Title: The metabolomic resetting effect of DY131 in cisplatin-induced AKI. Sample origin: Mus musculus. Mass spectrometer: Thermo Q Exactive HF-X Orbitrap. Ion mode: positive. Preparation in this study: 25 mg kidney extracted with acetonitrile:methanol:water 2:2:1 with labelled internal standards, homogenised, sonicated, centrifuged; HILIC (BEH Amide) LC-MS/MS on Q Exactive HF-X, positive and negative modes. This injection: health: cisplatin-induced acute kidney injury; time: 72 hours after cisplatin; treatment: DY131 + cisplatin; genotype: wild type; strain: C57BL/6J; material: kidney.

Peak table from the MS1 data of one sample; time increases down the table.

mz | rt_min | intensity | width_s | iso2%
314.8 | 5.68 | 2.2e5 | 5 | -
284.1 | 5.68 | 1.6e5 | 3 | -
246.1 | 5.68 | 1.5e5 | 3 | -
370.8 | 5.68 | 1.1e5 | 4 | -
119.1 | 5.68 | 8.3e4 | 10 | -
232.8 | 5.68 | 8.2e4 | 5 | -
276.8 | 5.68 | 7.3e4 | 5 | -
227.0 | 5.69 | 1.1e5 | 4 | -
153.1 | 5.69 | 5.7e4 | 27 | -
226.2 | 5.69 | 5.1e4 | 4 | -
162.9 | 5.69 | 4.3e4 | 7 | -
298.8 | 5.69 | 3.7e4 | 6 | -
273.9 | 5.69 | 2.4e4 | 8 | -
160.9 | 5.71 | 2.8e5 | 7 | -
167.1 | 5.71 | 1.2e5 | 9 | -
189.1 | 5.71 | 5.6e4 | 3 | -
191.1 | 5.71 | 5.0e4 | 5 | -
197.0 | 5.71 | 1.8e4 | 5 | -
165.1 | 5.73 | 3.5e5 | 27 | -
127.1 | 5.73 | 2.2e5 | 26 | -
199.0 | 5.73 | 1.1e5 | 28 | -
164.1 | 5.73 | 9.5e4 | 4 | -
223.1 | 5.73 | 4.8e4 | 17 | -
215.1 | 5.73 | 4.0e4 | 8 | -
241.0 | 5.73 | 3.5e4 | 26 | -
279.1 | 5.73 | 2.5e4 | 8 | -
206.1 | 5.74 | 1.0e5 | 29 | -
159.1 | 5.74 | 4.2e4 | 14 | -
201.0 | 5.74 | 4.1e4 | 27 | -
200.0 | 5.74 | 3.0e4 | 11 | -
81.0 | 5.74 | 1.6e4 | 8 | -
162.1 | 5.76 | 6.1e4 | 13 | -
225.2 | 5.76 | 2.3e4 | 8 | -
361.0 | 5.76 | 1.6e4 | 8 | -
141.1 | 5.77 | 2.0e5 | 26 | -
160.9 | 5.77 | 1.7e5 | 8 | -
94.1 | 5.77 | 4.2e4 | 28 | -
288.2 | 5.77 | 3.9e4 | 7 | -
210.1 | 5.77 | 1.0e4 | 7 | -
157.1 | 5.79 | 9.4e4 | 24 | -
